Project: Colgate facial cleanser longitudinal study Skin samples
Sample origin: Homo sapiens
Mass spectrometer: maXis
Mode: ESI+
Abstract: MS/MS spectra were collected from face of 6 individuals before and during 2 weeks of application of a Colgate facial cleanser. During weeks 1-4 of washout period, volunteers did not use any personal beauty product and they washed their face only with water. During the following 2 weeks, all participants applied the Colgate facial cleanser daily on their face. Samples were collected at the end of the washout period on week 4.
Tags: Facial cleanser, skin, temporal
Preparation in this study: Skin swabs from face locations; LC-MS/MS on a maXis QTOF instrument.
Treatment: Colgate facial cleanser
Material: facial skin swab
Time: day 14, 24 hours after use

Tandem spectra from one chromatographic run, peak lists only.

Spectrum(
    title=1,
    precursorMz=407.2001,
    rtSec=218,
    m_z=np.array([118.0517, 235.0961, 251.1235, 252.1389, 291.1522, 389.1913, 391.1740, 405.1897, 405.2224, 407.2032]),
    rel_int=np.array([9.83, 11.55, 47.95, 14.37, 11.77, 12.20, 8.53, 10.04, 15.01, 100.00])
)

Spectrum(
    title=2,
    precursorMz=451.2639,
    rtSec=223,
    m_z=np.array([190.1198, 191.1075, 211.1360, 227.1248, 245.1355, 335.1794, 353.1948, 365.2444, 449.2628, 451.2642]),
    rel_int=np.array([8.18, 7.77, 8.39, 8.28, 15.33, 10.02, 8.18, 9.41, 33.74, 100.00])
)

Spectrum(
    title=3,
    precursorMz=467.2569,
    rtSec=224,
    m_z=np.array([87.0442, 107.0504, 137.0550, 144.1154, 187.1166, 245.1430, 311.1333, 465.2491, 465.2852, 467.2596]),
    rel_int=np.array([13.60, 12.34, 13.06, 15.21, 12.88, 16.28, 12.88, 30.76, 30.76, 100.00])
)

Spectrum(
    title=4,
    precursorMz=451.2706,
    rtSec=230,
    m_z=np.array([95.0838, 191.1042, 227.1276, 251.1313, 261.1373, 277.1391, 417.2653, 432.2346, 449.2477, 451.2693]),
    rel_int=np.array([7.71, 6.85, 6.51, 9.51, 6.51, 8.57, 6.68, 7.71, 39.77, 100.00])
)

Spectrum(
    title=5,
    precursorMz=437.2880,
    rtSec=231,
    m_z=np.array([165.0569, 179.1024, 181.0429, 187.1205, 221.1215, 237.0237, 399.1795, 417.2177, 435.2516, 437.2852]),
    rel_int=np.array([5.91, 5.09, 5.01, 5.24, 5.09, 5.39, 5.01, 5.76, 23.88, 100.00])
)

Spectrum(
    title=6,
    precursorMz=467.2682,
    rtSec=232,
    m_z=np.array([127.0762, 161.1047, 165.1021, 249.1477, 264.1918, 368.2263, 409.3098, 465.2385, 465.2621, 467.2697]),
    rel_int=np.array([15.80, 13.95, 12.10, 13.61, 11.26, 13.11, 11.60, 21.85, 20.34, 100.00])
)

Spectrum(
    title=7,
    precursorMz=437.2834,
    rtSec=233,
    m_z=np.array([100.0760, 207.0944, 215.1361, 234.0775, 253.1111, 293.0936, 308.1121, 419.2449, 435.2394, 437.2847]),
    rel_int=np.array([6.03, 5.77, 8.91, 11.21, 7.98, 5.69, 6.11, 10.19, 15.45, 100.00])
)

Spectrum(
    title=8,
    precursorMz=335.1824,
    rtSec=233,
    m_z=np.array([153.0540, 219.0578, 228.1010, 243.0670, 249.1330, 251.1626, 259.1645, 272.1174, 333.2104, 335.1795]),
    rel_int=np.array([39.90, 29.33, 38.94, 27.88, 28.84, 47.10, 33.65, 29.82, 46.65, 100.00])
)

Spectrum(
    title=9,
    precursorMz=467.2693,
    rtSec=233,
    m_z=np.array([120.9258, 123.0765, 151.1104, 211.1401, 241.0725, 251.1249, 252.1318, 407.2368, 465.2549, 467.2691]),
    rel_int=np.array([9.05, 7.85, 7.76, 8.95, 8.12, 18.93, 9.60, 8.22, 25.95, 100.00])
)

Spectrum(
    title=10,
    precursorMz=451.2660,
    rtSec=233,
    m_z=np.array([111.0872, 162.1340, 165.1299, 225.1079, 251.1322, 251.1623, 252.1676, 449.1905, 449.2458, 451.2613]),
    rel_int=np.array([9.44, 9.32, 9.32, 16.20, 13.65, 99.90, 9.99, 9.66, 45.95, 100.00])
)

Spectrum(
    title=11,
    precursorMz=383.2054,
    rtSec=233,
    m_z=np.array([174.1195, 184.1046, 195.0752, 225.1075, 231.0997, 252.1222, 351.2151, 364.2443, 381.1992, 383.2019]),
    rel_int=np.array([27.29, 29.15, 26.20, 31.01, 29.88, 25.46, 29.88, 26.56, 29.52, 100.00])
)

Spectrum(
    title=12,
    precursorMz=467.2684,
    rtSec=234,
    m_z=np.array([162.0713, 183.1036, 219.2153, 251.1254, 265.1424, 307.0900, 394.2330, 417.2692, 451.2408, 465.2487]),
    rel_int=np.array([42.05, 36.10, 31.74, 48.38, 40.45, 32.93, 35.69, 28.57, 40.45, 100.00])
)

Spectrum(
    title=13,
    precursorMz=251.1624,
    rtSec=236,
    m_z=np.array([97.0989, 118.0887, 149.1315, 169.1225, 197.1356, 204.1455, 233.1467, 233.2617, 235.2028, 251.1606]),
    rel_int=np.array([4.24, 6.40, 13.40, 7.88, 4.83, 6.60, 7.19, 1.97, 5.22, 100.00])
)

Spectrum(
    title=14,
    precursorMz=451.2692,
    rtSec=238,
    m_z=np.array([181.0924, 190.1303, 253.1454, 305.2202, 335.1758, 393.2281, 432.2624, 449.2141, 449.2542, 451.2687]),
    rel_int=np.array([14.72, 14.21, 12.33, 14.38, 16.96, 28.25, 13.01, 15.06, 56.01, 100.00])
)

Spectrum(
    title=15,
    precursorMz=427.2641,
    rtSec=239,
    m_z=np.array([113.0551, 169.0835, 177.1243, 230.0513, 250.1907, 344.1791, 356.0634, 363.1326, 425.1992, 427.2676]),
    rel_int=np.array([9.48, 7.88, 7.67, 8.84, 8.09, 9.27, 7.67, 9.91, 11.82, 100.00])
)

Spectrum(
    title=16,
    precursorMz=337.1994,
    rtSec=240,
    m_z=np.array([103.0713, 143.1068, 176.0657, 178.1719, 208.1431, 217.1919, 219.1314, 290.1742, 335.1810, 337.1992]),
    rel_int=np.array([6.95, 6.64, 7.15, 7.35, 8.48, 7.25, 6.84, 6.95, 7.87, 100.00])
)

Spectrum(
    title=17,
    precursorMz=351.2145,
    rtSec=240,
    m_z=np.array([123.0430, 123.0849, 153.0979, 173.0923, 183.1046, 247.0902, 275.1595, 334.2100, 349.1965, 351.2123]),
    rel_int=np.array([13.99, 17.75, 17.54, 16.49, 15.23, 13.57, 15.45, 13.78, 77.69, 100.00])
)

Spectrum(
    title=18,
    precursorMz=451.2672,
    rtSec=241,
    m_z=np.array([127.0772, 151.1114, 183.1097, 225.1154, 334.1793, 335.1774, 337.1898, 394.2322, 449.2573, 451.2693]),
    rel_int=np.array([6.50, 5.85, 7.15, 7.00, 6.35, 20.43, 7.22, 7.94, 33.28, 100.00])
)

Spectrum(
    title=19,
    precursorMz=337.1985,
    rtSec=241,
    m_z=np.array([171.1133, 183.0858, 185.0814, 189.0832, 193.0900, 236.1602, 303.2117, 309.1684, 335.2162, 337.1975]),
    rel_int=np.array([10.25, 10.25, 11.99, 10.25, 17.02, 11.41, 16.05, 10.25, 14.32, 100.00])
)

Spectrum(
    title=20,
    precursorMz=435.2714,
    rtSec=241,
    m_z=np.array([128.0827, 137.0578, 189.1077, 281.1287, 287.0776, 317.1767, 399.2473, 433.2172, 433.2627, 435.2748]),
    rel_int=np.array([6.57, 6.91, 5.97, 7.59, 5.97, 7.51, 5.72, 11.43, 15.10, 100.00])
)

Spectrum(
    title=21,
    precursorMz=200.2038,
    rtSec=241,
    m_z=np.array([145.0963, 176.9738, 200.2027]),
    rel_int=np.array([14.73, 10.27, 100.00])
)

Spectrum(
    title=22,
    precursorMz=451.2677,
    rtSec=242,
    m_z=np.array([209.0788, 243.1325, 251.1298, 265.1050, 335.1820, 336.1841, 393.2250, 449.2123, 449.2447, 451.2671]),
    rel_int=np.array([12.23, 5.48, 6.23, 6.35, 23.60, 12.87, 7.27, 8.65, 10.62, 100.00])
)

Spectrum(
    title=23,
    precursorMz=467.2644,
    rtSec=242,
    m_z=np.array([99.0745, 140.0737, 167.0750, 241.0831, 251.1238, 265.1390, 307.1558, 465.2416, 465.2763, 467.2608]),
    rel_int=np.array([9.65, 9.30, 9.06, 10.82, 72.71, 10.82, 10.35, 14.94, 15.88, 100.00])
)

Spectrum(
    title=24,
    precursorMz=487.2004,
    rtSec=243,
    m_z=np.array([107.0495, 178.0562, 191.0739, 227.1279, 253.0707, 255.1432, 325.1446, 326.1494, 423.2412, 485.2349]),
    rel_int=np.array([11.45, 11.19, 11.58, 11.19, 9.67, 10.56, 100.00, 15.53, 17.55, 37.52])
)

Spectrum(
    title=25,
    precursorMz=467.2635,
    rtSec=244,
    m_z=np.array([143.1048, 165.0564, 183.1163, 251.1270, 252.1287, 265.1458, 309.1691, 449.2623, 465.2478, 467.2678]),
    rel_int=np.array([9.79, 11.03, 10.03, 17.72, 9.30, 9.79, 9.30, 22.92, 28.37, 100.00])
)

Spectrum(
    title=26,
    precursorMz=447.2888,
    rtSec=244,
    m_z=np.array([121.0403, 165.0911, 175.1185, 208.0825, 245.1403, 261.1189, 331.1081, 411.2853, 445.2114, 447.2949]),
    rel_int=np.array([14.70, 15.27, 24.62, 15.27, 21.00, 29.00, 14.12, 26.34, 28.25, 100.00])
)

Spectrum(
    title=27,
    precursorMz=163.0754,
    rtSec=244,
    m_z=np.array([105.0319, 131.0513, 163.0766]),
    rel_int=np.array([9.01, 4.93, 100.00])
)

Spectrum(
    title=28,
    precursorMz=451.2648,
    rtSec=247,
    m_z=np.array([249.1531, 251.1240, 261.1057, 291.1539, 293.1320, 309.1670, 433.2557, 449.2076, 449.2499, 451.2645]),
    rel_int=np.array([8.22, 14.92, 4.57, 4.90, 6.04, 16.93, 5.39, 5.12, 28.91, 100.00])
)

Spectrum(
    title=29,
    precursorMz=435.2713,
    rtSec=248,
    m_z=np.array([97.0986, 110.0641, 193.1273, 251.1269, 319.1513, 377.1871, 417.2668, 418.2714, 433.2241, 435.2747]),
    rel_int=np.array([4.72, 5.01, 10.59, 9.08, 7.01, 6.08, 8.80, 7.94, 11.87, 100.00])
)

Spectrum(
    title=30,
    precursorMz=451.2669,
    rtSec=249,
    m_z=np.array([249.1461, 251.1230, 291.1656, 293.1367, 309.1635, 388.1718, 416.2523, 433.2472, 449.2431, 451.2680]),
    rel_int=np.array([6.03, 13.38, 8.97, 5.22, 11.40, 5.44, 5.22, 7.94, 17.13, 100.00])
)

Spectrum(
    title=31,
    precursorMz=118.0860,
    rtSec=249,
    m_z=np.array([118.0841, 118.1129]),
    rel_int=np.array([100.00, 20.08])
)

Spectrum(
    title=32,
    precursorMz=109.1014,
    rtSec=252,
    m_z=np.array([89.5070, 109.1016]),
    rel_int=np.array([29.83, 100.00])
)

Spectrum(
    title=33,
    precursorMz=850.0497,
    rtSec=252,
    m_z=np.array([191.0702, 207.0674, 245.9299, 379.1150, 467.2156, 543.9890, 675.9769, 808.0058, 808.9941, 850.0449]),
    rel_int=np.array([6.29, 8.73, 6.36, 5.91, 5.72, 5.84, 13.29, 100.00, 14.58, 44.95])
)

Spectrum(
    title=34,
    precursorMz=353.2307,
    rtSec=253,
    m_z=np.array([128.0846, 159.1235, 171.1215, 176.1416, 249.0022, 307.2765, 327.1763, 351.1811, 351.2157, 353.2270]),
    rel_int=np.array([10.78, 11.13, 12.35, 11.30, 9.39, 8.70, 9.39, 15.82, 47.49, 100.00])
)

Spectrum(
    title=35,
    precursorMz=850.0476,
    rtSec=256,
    m_z=np.array([191.0692, 359.9418, 367.1261, 460.9953, 543.9863, 563.9716, 675.9845, 808.0104, 809.0011, 850.0497]),
    rel_int=np.array([14.42, 17.59, 9.85, 9.53, 12.05, 13.35, 25.81, 100.00, 22.47, 64.26])
)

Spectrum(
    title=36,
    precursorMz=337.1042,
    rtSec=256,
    m_z=np.array([95.0873, 149.1307, 210.1339, 217.0834, 261.2319, 280.1168, 317.1759, 320.2357, 335.1841, 335.2154]),
    rel_int=np.array([61.40, 72.77, 64.90, 71.03, 69.28, 60.51, 59.62, 71.92, 100.00, 77.19])
)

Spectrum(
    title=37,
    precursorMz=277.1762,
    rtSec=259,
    m_z=np.array([171.0991, 199.1411, 207.1114, 217.1474, 218.1614, 219.1649, 229.1421, 230.2005, 234.1362, 245.1349]),
    rel_int=np.array([23.69, 30.32, 20.37, 100.00, 26.07, 23.22, 18.48, 26.54, 23.69, 21.80])
)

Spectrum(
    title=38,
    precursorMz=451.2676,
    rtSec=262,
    m_z=np.array([165.0894, 168.1134, 203.1217, 233.0599, 247.1193, 251.1248, 267.1640, 413.2890, 449.2534, 451.2661]),
    rel_int=np.array([26.27, 17.85, 15.88, 19.02, 16.47, 13.53, 19.02, 15.49, 41.97, 100.00])
)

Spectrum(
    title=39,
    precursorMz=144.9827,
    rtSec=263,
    m_z=np.array([84.9578, 93.0664, 121.9652, 144.9799]),
    rel_int=np.array([20.28, 6.57, 100.00, 90.97])
)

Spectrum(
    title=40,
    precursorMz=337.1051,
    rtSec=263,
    m_z=np.array([119.0897, 176.0713, 189.1640, 204.1393, 273.1777, 310.1748, 319.1921, 335.1833, 335.2195, 337.1096]),
    rel_int=np.array([25.46, 12.92, 13.28, 11.99, 11.81, 11.62, 12.55, 28.78, 60.50, 100.00])
)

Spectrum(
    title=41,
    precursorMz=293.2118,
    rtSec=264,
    m_z=np.array([107.0834, 122.0583, 135.0822, 137.0627, 156.1069, 163.1407, 231.1117, 238.2077, 276.2048, 291.2273]),
    rel_int=np.array([76.16, 50.47, 77.11, 55.24, 50.47, 60.95, 56.19, 59.02, 100.00, 63.79])
)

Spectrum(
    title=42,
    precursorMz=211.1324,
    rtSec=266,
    m_z=np.array([95.0478, 107.0813, 152.1227, 165.1322, 193.1209, 211.1289]),
    rel_int=np.array([28.20, 19.18, 29.32, 25.93, 36.84, 100.00])
)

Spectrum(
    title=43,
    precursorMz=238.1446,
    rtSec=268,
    m_z=np.array([97.0695, 158.0159, 163.0822, 193.1618, 197.1085, 203.1458, 218.1193, 221.1229, 222.0595, 238.1483]),
    rel_int=np.array([19.23, 9.61, 16.25, 11.67, 3.20, 14.65, 15.78, 20.14, 15.78, 100.00])
)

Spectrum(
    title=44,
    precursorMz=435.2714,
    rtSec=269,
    m_z=np.array([175.1390, 181.1192, 201.1138, 295.1858, 417.2478, 417.2829, 433.2153, 433.2611, 433.3112, 435.2669]),
    rel_int=np.array([14.36, 14.03, 14.36, 17.36, 16.86, 16.70, 20.87, 45.90, 14.36, 100.00])
)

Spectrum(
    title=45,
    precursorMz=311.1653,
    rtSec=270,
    m_z=np.array([127.1423, 135.0849, 173.1214, 177.1334, 230.1459, 259.1691, 275.2039, 277.2194, 291.1951, 293.2143]),
    rel_int=np.array([49.68, 46.46, 72.91, 56.76, 63.25, 56.12, 57.41, 78.06, 66.47, 100.00])
)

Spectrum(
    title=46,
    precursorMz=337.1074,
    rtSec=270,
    m_z=np.array([127.1131, 179.1370, 229.1651, 283.1485, 291.2076, 315.1902, 323.0885, 335.1910, 335.2261, 337.1064]),
    rel_int=np.array([27.00, 20.31, 13.62, 21.59, 12.60, 23.65, 15.69, 59.13, 48.34, 100.00])
)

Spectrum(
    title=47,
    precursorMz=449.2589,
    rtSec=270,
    m_z=np.array([126.0959, 137.0523, 159.0158, 169.0821, 241.1459, 259.1519, 294.2166, 335.1825, 351.1768, 447.2713]),
    rel_int=np.array([39.60, 37.06, 40.62, 41.13, 92.92, 100.00, 44.16, 40.62, 37.57, 59.91])
)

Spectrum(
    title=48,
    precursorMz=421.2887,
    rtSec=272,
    m_z=np.array([189.1439, 249.1494, 267.1677, 305.2456, 313.2176, 361.2470, 403.2829, 419.2466, 419.2762, 421.2907]),
    rel_int=np.array([10.13, 10.88, 7.12, 9.00, 8.37, 10.38, 18.99, 26.12, 32.50, 100.00])
)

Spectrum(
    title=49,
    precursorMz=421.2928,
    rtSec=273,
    m_z=np.array([143.1002, 156.0867, 169.1117, 171.1196, 181.0826, 218.2012, 403.2814, 419.2506, 419.2835, 421.2899]),
    rel_int=np.array([5.46, 5.20, 5.20, 6.65, 7.16, 5.37, 8.10, 20.37, 15.17, 100.00])
)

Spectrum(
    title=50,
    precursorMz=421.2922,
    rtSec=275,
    m_z=np.array([125.0944, 190.1200, 194.1273, 214.1026, 240.2349, 334.1082, 342.1950, 419.2406, 419.2781, 421.2894]),
    rel_int=np.array([15.03, 13.15, 10.86, 10.86, 32.15, 11.90, 11.48, 28.39, 36.74, 100.00])
)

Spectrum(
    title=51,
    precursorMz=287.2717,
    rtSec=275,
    m_z=np.array([97.0672, 137.1344, 170.9577, 183.1319, 199.0959, 226.2161, 228.2276, 251.1924, 269.1884, 269.2186]),
    rel_int=np.array([21.62, 18.32, 20.12, 22.83, 14.42, 100.00, 34.84, 14.71, 17.11, 18.62])
)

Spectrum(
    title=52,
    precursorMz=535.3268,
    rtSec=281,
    m_z=np.array([184.0731, 190.0636, 255.1453, 265.1400, 335.1758, 419.2366, 477.2780, 518.3182, 533.3019, 535.3191]),
    rel_int=np.array([34.08, 16.38, 16.58, 27.88, 20.34, 19.58, 23.91, 31.84, 77.59, 100.00])
)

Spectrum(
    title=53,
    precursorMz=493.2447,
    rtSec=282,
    m_z=np.array([83.0496, 125.0981, 164.1159, 207.0860, 233.1550, 247.1662, 249.1067, 269.2091, 491.3007, 493.2386]),
    rel_int=np.array([7.70, 6.54, 6.46, 5.76, 6.54, 5.68, 8.95, 6.30, 6.46, 100.00])
)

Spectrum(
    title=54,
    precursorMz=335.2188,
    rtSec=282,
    m_z=np.array([175.0797, 175.1135, 175.1491, 183.1353, 209.1626, 239.1517, 281.2089, 319.2290, 333.1968, 335.2184]),
    rel_int=np.array([2.52, 3.39, 2.63, 2.78, 2.48, 3.39, 2.90, 2.75, 3.16, 100.00])
)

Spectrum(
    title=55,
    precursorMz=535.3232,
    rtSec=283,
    m_z=np.array([99.0446, 165.0926, 184.0755, 211.1047, 393.2440, 419.2287, 519.3188, 532.2991, 533.3099, 535.3278]),
    rel_int=np.array([16.61, 15.94, 13.95, 12.62, 13.95, 13.62, 19.27, 13.95, 50.49, 100.00])
)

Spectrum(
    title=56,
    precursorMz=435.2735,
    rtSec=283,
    m_z=np.array([121.0727, 162.0987, 163.0748, 177.1240, 189.0687, 228.1314, 415.2585, 416.2020, 433.2566, 435.2719]),
    rel_int=np.array([10.90, 12.30, 12.15, 9.81, 15.11, 11.84, 13.09, 12.62, 39.58, 100.00])
)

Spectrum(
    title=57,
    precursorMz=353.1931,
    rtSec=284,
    m_z=np.array([105.0570, 107.0847, 237.2193, 238.0317, 278.1046, 279.1224, 291.1990, 335.2249, 351.2141, 353.1917]),
    rel_int=np.array([15.04, 12.03, 17.30, 12.78, 11.84, 14.28, 26.51, 12.41, 34.96, 100.00])
)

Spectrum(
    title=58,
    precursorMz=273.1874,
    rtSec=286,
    m_z=np.array([127.0785, 147.1165, 170.1187, 237.1828, 239.0007, 240.2355, 246.1956, 255.1540, 256.2626, 273.1886]),
    rel_int=np.array([12.47, 9.47, 13.16, 13.16, 13.39, 22.40, 9.24, 13.62, 29.57, 100.00])
)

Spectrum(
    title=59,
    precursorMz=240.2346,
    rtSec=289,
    m_z=np.array([93.0692, 123.1202, 135.0784, 178.1230, 200.2064, 203.1043, 211.1518, 229.0945]),
    rel_int=np.array([54.55, 64.95, 74.05, 53.24, 64.95, 62.34, 66.26, 100.00])
)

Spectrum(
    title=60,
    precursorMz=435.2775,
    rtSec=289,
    m_z=np.array([99.0807, 118.1200, 187.1459, 239.1631, 291.1605, 339.2458, 399.2507, 433.2533, 433.2913, 435.2747]),
    rel_int=np.array([16.03, 13.71, 14.77, 18.14, 14.14, 16.46, 14.14, 100.00, 18.57, 59.91])
)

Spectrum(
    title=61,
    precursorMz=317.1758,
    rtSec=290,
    m_z=np.array([111.1185, 149.0627, 150.0652, 173.1126, 180.1052, 240.1358, 299.1683, 299.2371, 301.1628, 317.1793]),
    rel_int=np.array([21.58, 89.21, 23.74, 19.42, 19.42, 22.30, 100.00, 21.58, 27.71, 75.88])
)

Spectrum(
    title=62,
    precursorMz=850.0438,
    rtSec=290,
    m_z=np.array([227.9246, 236.9623, 431.9342, 543.9705, 655.9624, 675.9805, 676.9804, 807.9955, 808.9997, 850.0389]),
    rel_int=np.array([4.06, 5.14, 3.74, 8.23, 5.28, 9.06, 3.59, 100.00, 19.19, 35.86])
)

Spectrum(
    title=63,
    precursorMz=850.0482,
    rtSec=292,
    m_z=np.array([299.9289, 460.9965, 524.3024, 543.9590, 563.9601, 675.9767, 807.9971, 808.9897, 809.0254, 850.0466]),
    rel_int=np.array([6.12, 6.92, 6.73, 6.66, 9.85, 19.70, 100.00, 8.19, 12.45, 26.95])
)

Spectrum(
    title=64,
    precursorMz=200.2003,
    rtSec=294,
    m_z=np.array([173.1122, 181.1514]),
    rel_int=np.array([100.00, 34.28])
)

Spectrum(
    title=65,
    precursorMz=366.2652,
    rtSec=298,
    m_z=np.array([171.1015, 173.1348, 225.1159, 234.1839, 248.0786, 279.2072, 283.1536, 347.2401, 348.2550, 366.2599]),
    rel_int=np.array([18.15, 21.23, 20.12, 19.56, 15.92, 18.99, 20.39, 17.32, 18.99, 100.00])
)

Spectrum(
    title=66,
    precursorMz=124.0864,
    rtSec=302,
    m_z=np.array([90.5252, 124.0879]),
    rel_int=np.array([17.77, 100.00])
)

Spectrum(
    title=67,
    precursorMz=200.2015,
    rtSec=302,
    m_z=np.array([95.0875, 155.1059, 181.1508]),
    rel_int=np.array([100.00, 82.64, 26.91])
)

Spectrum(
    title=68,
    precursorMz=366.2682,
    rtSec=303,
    m_z=np.array([110.0933, 151.1179, 156.0734, 170.0829, 181.1210, 183.1921, 299.1990, 348.2556, 349.2586, 366.2737]),
    rel_int=np.array([10.46, 9.82, 42.09, 8.42, 8.93, 9.06, 7.27, 33.54, 8.16, 100.00])
)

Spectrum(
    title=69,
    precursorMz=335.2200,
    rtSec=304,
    m_z=np.array([150.0672, 166.0199, 170.1247, 232.1395, 237.0774, 261.0356, 318.2090, 333.2001, 333.2696, 335.2184]),
    rel_int=np.array([11.07, 11.24, 12.98, 10.03, 14.88, 12.46, 10.03, 50.20, 9.86, 100.00])
)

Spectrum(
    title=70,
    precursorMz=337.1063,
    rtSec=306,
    m_z=np.array([93.0716, 181.1281, 265.1768, 317.2069, 318.2259, 319.2199, 321.2025, 321.2439, 335.2182, 337.1082]),
    rel_int=np.array([8.41, 11.01, 8.87, 8.72, 8.41, 8.41, 10.71, 8.56, 74.17, 100.00])
)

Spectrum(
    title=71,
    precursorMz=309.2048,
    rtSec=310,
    m_z=np.array([97.0993, 163.1153, 173.0997, 183.1722, 192.1321, 193.1167, 231.1877, 263.1934, 291.1922, 309.2003]),
    rel_int=np.array([39.55, 19.58, 14.97, 100.00, 13.24, 15.36, 12.85, 18.81, 51.42, 62.55])
)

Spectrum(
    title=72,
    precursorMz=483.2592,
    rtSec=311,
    m_z=np.array([145.1059, 184.0735, 185.0740, 188.1167, 199.1159, 227.1340, 295.1958, 467.3101, 481.3051, 483.2540]),
    rel_int=np.array([23.25, 32.50, 26.12, 25.81, 24.84, 32.50, 50.63, 29.30, 23.25, 100.00])
)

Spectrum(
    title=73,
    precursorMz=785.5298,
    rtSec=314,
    m_z=np.array([268.2630, 269.2646, 270.2722, 371.3260, 372.3286, 373.3331]),
    rel_int=np.array([88.23, 20.07, 3.48, 100.00, 20.09, 2.10])
)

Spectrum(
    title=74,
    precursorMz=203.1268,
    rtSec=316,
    m_z=np.array([93.0715, 153.0904, 158.0866, 203.1254]),
    rel_int=np.array([16.59, 11.14, 19.78, 100.00])
)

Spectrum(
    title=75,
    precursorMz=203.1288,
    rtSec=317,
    m_z=np.array([81.0670, 157.1220, 168.1124, 203.1308]),
    rel_int=np.array([5.59, 25.98, 15.64, 100.00])
)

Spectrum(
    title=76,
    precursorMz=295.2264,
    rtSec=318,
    m_z=np.array([93.0741, 95.0929, 97.1053, 109.1033, 179.1445, 189.1173, 249.2241, 277.2205, 293.2166, 295.2230]),
    rel_int=np.array([26.44, 46.46, 26.78, 27.42, 52.88, 32.59, 22.58, 92.58, 30.96, 100.00])
)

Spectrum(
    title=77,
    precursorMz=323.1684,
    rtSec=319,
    m_z=np.array([109.1038, 133.1001, 191.1553, 208.1482, 233.2090, 264.1476, 273.1884, 321.1531, 321.1982, 323.1673]),
    rel_int=np.array([24.61, 25.39, 22.69, 31.93, 25.39, 21.53, 23.84, 56.93, 24.61, 100.00])
)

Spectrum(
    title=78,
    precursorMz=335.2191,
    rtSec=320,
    m_z=np.array([99.0806, 167.0653, 181.1222, 201.1476, 203.1748, 291.1936, 319.2180, 333.1457, 333.2055, 335.2188]),
    rel_int=np.array([5.13, 5.68, 6.04, 5.13, 5.13, 7.32, 10.44, 5.86, 7.78, 100.00])
)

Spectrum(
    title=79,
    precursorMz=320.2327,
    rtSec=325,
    m_z=np.array([97.0998, 133.0801, 150.0662, 151.0667, 189.0982, 273.2330, 282.2973, 300.2890, 301.2213, 318.3025]),
    rel_int=np.array([24.19, 17.53, 28.39, 40.75, 17.77, 19.51, 26.17, 17.29, 100.00, 35.30])
)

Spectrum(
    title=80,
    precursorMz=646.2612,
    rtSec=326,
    m_z=np.array([149.0604, 193.0882, 305.2130, 315.1258, 316.1239, 332.1526, 333.2069, 335.2180, 337.1064, 338.1082]),
    rel_int=np.array([100.00, 7.82, 7.40, 94.14, 26.76, 32.98, 5.47, 5.80, 70.36, 5.22])
)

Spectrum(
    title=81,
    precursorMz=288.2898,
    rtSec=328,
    m_z=np.array([167.1396, 179.0308, 202.7683, 213.1163, 227.2650, 239.2571, 242.1842, 269.2174, 270.2713, 288.2929]),
    rel_int=np.array([13.28, 8.86, 4.69, 17.97, 15.88, 16.66, 14.32, 22.66, 32.03, 100.00])
)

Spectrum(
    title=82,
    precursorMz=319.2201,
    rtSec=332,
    m_z=np.array([124.1157, 207.1740, 253.1548, 271.1747, 272.1679, 277.1839, 295.1864, 296.2045, 317.2260, 319.2243]),
    rel_int=np.array([6.35, 7.29, 8.83, 16.55, 16.81, 16.30, 16.89, 13.04, 18.36, 100.00])
)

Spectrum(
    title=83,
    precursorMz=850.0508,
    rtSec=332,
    m_z=np.array([291.2189, 388.9811, 543.9590, 563.9628, 565.3494, 675.9917, 808.0005, 808.9815, 810.0073, 850.0422]),
    rel_int=np.array([5.55, 5.99, 6.99, 6.05, 5.48, 11.60, 100.00, 19.41, 5.55, 30.25])
)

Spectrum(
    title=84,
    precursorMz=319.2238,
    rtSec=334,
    m_z=np.array([123.1206, 175.1102, 207.2118, 224.1454, 231.0558, 278.2059, 281.2466, 295.1902, 317.2161, 319.2232]),
    rel_int=np.array([15.45, 15.93, 15.45, 19.91, 16.39, 20.14, 23.43, 17.57, 28.10, 100.00])
)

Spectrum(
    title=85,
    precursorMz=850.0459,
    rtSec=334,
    m_z=np.array([93.0728, 246.9119, 321.1421, 471.9678, 583.9791, 655.9678, 675.9768, 808.0020, 808.9958, 850.0508]),
    rel_int=np.array([6.67, 6.67, 9.58, 6.12, 16.56, 7.46, 21.28, 100.00, 28.49, 35.86])
)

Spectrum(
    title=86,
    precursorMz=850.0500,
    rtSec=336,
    m_z=np.array([245.9304, 319.9271, 363.2473, 451.2296, 563.9651, 675.9772, 807.9897, 809.0012, 847.5026, 850.0391]),
    rel_int=np.array([9.51, 15.12, 7.40, 17.77, 11.07, 14.97, 100.00, 16.76, 9.51, 35.47])
)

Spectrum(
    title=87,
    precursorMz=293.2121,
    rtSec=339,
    m_z=np.array([89.0577, 91.0487, 95.0483, 123.0437, 151.1120, 162.1356, 177.1268, 231.2067, 275.1946, 291.2383]),
    rel_int=np.array([30.23, 17.67, 22.79, 17.21, 100.00, 20.45, 39.06, 17.90, 24.18, 40.23])
)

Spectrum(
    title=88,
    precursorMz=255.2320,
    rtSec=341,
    m_z=np.array([111.0821, 113.0979, 123.1212, 171.1727, 177.1673, 180.1407, 195.1729, 219.2093, 237.2205, 253.2166]),
    rel_int=np.array([36.06, 31.96, 32.79, 27.47, 27.05, 27.88, 24.58, 92.63, 100.00, 29.52])
)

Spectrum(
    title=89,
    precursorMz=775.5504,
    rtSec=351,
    m_z=np.array([296.2961, 399.1783, 399.3582, 400.3592, 421.3452, 422.3418, 679.4676, 680.4646, 681.4714, 693.9857]),
    rel_int=np.array([92.92, 13.11, 42.02, 32.98, 69.04, 19.06, 100.00, 33.40, 16.70, 18.24])
)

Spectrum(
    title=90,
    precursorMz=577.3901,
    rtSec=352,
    m_z=np.array([183.1049, 221.0726, 249.1541, 275.1302, 275.2558, 305.1703, 559.3598, 574.3524, 575.3187, 577.3863]),
    rel_int=np.array([7.40, 6.14, 7.40, 9.39, 6.14, 6.68, 12.18, 8.48, 13.54, 100.00])
)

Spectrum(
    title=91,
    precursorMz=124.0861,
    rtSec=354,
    m_z=np.array([91.0522, 105.9516, 124.0883]),
    rel_int=np.array([11.90, 10.44, 100.00])
)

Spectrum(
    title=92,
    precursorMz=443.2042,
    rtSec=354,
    m_z=np.array([153.1240, 177.1118, 195.1227, 263.1234, 284.1930, 335.2541, 357.1682, 363.3100, 364.3127, 443.2047]),
    rel_int=np.array([3.49, 3.70, 7.71, 3.75, 3.54, 3.91, 4.33, 24.04, 6.45, 100.00])
)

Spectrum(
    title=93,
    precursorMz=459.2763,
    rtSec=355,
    m_z=np.array([89.0570, 133.0884, 151.0944, 195.1214, 299.2210, 319.2852, 320.2852, 363.3050, 380.3350, 459.2704]),
    rel_int=np.array([4.73, 4.80, 8.52, 3.50, 3.47, 100.00, 14.98, 14.40, 6.06, 3.47])
)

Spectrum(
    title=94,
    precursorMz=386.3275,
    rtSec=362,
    m_z=np.array([111.0764, 151.1121, 179.1424, 193.1192, 215.1785, 227.1333, 235.1432, 309.2461, 381.1782, 386.3220]),
    rel_int=np.array([21.30, 15.62, 19.03, 15.62, 19.32, 15.91, 14.77, 18.47, 15.91, 100.00])
)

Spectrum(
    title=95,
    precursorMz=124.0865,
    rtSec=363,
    m_z=np.array([123.9672, 124.0836]),
    rel_int=np.array([16.22, 100.00])
)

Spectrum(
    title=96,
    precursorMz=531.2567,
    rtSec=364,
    m_z=np.array([133.0840, 163.1058, 165.0882, 277.2197, 451.3663, 471.3261, 495.3552, 515.3624, 529.3420, 531.2557]),
    rel_int=np.array([3.73, 2.82, 3.86, 6.99, 7.24, 2.67, 2.76, 7.71, 6.40, 100.00])
)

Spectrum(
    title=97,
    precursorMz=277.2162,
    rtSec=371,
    m_z=np.array([93.0701, 105.0699, 141.1302, 173.1154, 177.1232, 181.1257, 237.1147, 259.2058, 261.2292, 277.2196]),
    rel_int=np.array([24.33, 27.37, 20.95, 21.62, 19.59, 20.95, 21.62, 27.71, 22.30, 100.00])
)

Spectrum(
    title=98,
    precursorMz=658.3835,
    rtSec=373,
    m_z=np.array([237.1536, 317.2182, 365.1346, 366.1390, 561.3983, 562.4073, 563.4034, 577.3698, 578.3794, 641.4167]),
    rel_int=np.array([3.91, 4.56, 57.03, 19.37, 100.00, 21.57, 7.79, 8.20, 5.01, 4.25])
)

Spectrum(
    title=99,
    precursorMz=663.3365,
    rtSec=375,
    m_z=np.array([134.0880, 225.0652, 337.1070, 365.1379, 543.3896, 544.3807, 583.4411, 584.4385, 661.4094, 663.3370]),
    rel_int=np.array([4.40, 4.45, 4.77, 4.68, 10.85, 9.63, 26.93, 8.17, 8.17, 100.00])
)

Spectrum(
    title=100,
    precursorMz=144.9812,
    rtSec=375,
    m_z=np.array([85.0614, 121.9649, 131.9544, 144.9833]),
    rel_int=np.array([22.13, 20.00, 10.21, 100.00])
)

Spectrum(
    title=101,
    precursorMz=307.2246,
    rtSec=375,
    m_z=np.array([115.0504, 221.1190, 231.1739, 233.0966, 239.1295, 250.1922, 265.1685, 267.1743, 279.2410, 279.2645]),
    rel_int=np.array([80.22, 100.00, 64.49, 63.16, 65.76, 59.22, 72.35, 80.22, 85.48, 59.22])
)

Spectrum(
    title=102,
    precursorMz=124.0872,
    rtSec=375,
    m_z=np.array([123.1104, 123.9656, 124.0381, 124.0860]),
    rel_int=np.array([13.37, 13.61, 15.34, 100.00])
)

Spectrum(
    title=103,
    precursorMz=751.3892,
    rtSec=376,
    m_z=np.array([221.1379, 293.2077, 374.2680, 631.4363, 632.4227, 650.4610, 671.5180, 749.4286, 749.4622, 751.3898]),
    rel_int=np.array([4.16, 4.24, 4.28, 7.17, 4.36, 5.02, 12.27, 4.61, 8.19, 100.00])
)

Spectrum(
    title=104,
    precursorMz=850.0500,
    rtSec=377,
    m_z=np.array([245.9346, 322.9397, 431.9453, 543.9714, 563.9690, 675.9828, 808.0016, 809.0024, 847.5032, 848.5378]),
    rel_int=np.array([9.11, 5.28, 7.65, 5.62, 9.44, 12.76, 100.00, 13.55, 6.35, 7.42])
)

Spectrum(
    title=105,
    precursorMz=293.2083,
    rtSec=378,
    m_z=np.array([94.0715, 96.0882, 107.0886, 193.1178, 231.2076, 245.2333, 277.1269, 277.2142, 291.1953, 293.2063]),
    rel_int=np.array([5.16, 4.30, 6.38, 5.09, 7.74, 4.58, 4.44, 6.09, 11.68, 100.00])
)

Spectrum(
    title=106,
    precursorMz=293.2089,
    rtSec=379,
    m_z=np.array([97.0593, 177.1308, 195.1049, 205.1959, 233.1509, 245.1676, 257.2339, 277.2165, 291.1905, 293.2077]),
    rel_int=np.array([6.09, 6.09, 6.53, 7.29, 13.06, 6.42, 7.29, 7.73, 10.77, 100.00])
)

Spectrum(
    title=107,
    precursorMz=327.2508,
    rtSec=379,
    m_z=np.array([147.1205, 149.1003, 149.1334, 235.2112, 247.2367, 263.1564, 269.1792, 307.2673, 325.2733, 327.2489]),
    rel_int=np.array([3.93, 5.83, 3.44, 10.62, 3.87, 3.68, 4.61, 3.50, 3.74, 100.00])
)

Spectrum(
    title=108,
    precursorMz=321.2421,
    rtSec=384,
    m_z=np.array([97.0595, 99.0759, 137.1284, 149.1311, 150.1093, 205.1678, 291.2026, 303.2290, 319.2219, 321.2382]),
    rel_int=np.array([25.07, 21.63, 21.01, 22.89, 21.63, 25.71, 26.34, 60.79, 77.10, 100.00])
)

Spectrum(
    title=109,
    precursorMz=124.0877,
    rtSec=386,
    m_z=np.array([105.0311, 107.0853, 124.0893]),
    rel_int=np.array([11.36, 5.81, 100.00])
)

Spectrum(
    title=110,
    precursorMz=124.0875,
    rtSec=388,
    m_z=np.array([123.0876, 123.1232, 124.0406, 124.0875]),
    rel_int=np.array([10.87, 16.66, 18.36, 100.00])
)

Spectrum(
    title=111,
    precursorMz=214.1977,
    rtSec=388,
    m_z=np.array([100.0743, 142.1208, 156.1318, 163.1418, 170.1478, 184.1632]),
    rel_int=np.array([81.66, 86.68, 95.06, 85.03, 73.35, 100.00])
)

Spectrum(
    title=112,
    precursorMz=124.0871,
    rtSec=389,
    m_z=np.array([94.6361, 100.4521, 124.0848]),
    rel_int=np.array([3.75, 3.55, 100.00])
)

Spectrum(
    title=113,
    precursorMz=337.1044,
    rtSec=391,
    m_z=np.array([121.1012, 133.1003, 237.1531, 245.1418, 274.1840, 277.2165, 291.1975, 335.2535, 335.3005, 337.1015]),
    rel_int=np.array([6.23, 7.28, 5.89, 8.08, 5.77, 6.46, 15.82, 11.32, 6.70, 100.00])
)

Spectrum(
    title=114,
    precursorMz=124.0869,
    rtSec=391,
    m_z=np.array([123.1146, 123.9640, 124.0859]),
    rel_int=np.array([23.97, 4.97, 100.00])
)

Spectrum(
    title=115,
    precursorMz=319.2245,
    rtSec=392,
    m_z=np.array([123.1147, 125.0976, 189.1078, 211.2113, 227.0968, 229.0878, 285.2277, 303.2451, 317.1671, 319.2232]),
    rel_int=np.array([3.69, 4.00, 3.88, 4.49, 2.64, 4.06, 4.49, 6.03, 4.00, 100.00])
)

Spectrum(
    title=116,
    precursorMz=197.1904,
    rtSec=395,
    m_z=np.array([83.0805, 85.0965, 95.0838, 97.1027, 109.1003, 123.1155, 137.1335, 179.1460, 179.1787, 197.1882]),
    rel_int=np.array([21.64, 29.47, 100.00, 24.26, 51.86, 31.71, 28.37, 15.30, 15.67, 50.39])
)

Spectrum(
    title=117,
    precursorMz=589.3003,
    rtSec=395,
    m_z=np.array([183.0973, 271.2645, 307.2225, 429.2589, 469.3536, 485.3457, 509.4098, 510.4083, 587.3825, 589.2977]),
    rel_int=np.array([2.63, 2.99, 2.94, 2.56, 4.01, 2.61, 5.26, 3.77, 4.41, 100.00])
)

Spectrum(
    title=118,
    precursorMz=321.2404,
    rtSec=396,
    m_z=np.array([108.0879, 113.0943, 133.0845, 163.0395, 179.1370, 277.2155, 287.2368, 290.2177, 305.2411, 321.2369]),
    rel_int=np.array([16.91, 18.02, 11.95, 11.95, 18.20, 12.32, 12.13, 12.87, 51.27, 100.00])
)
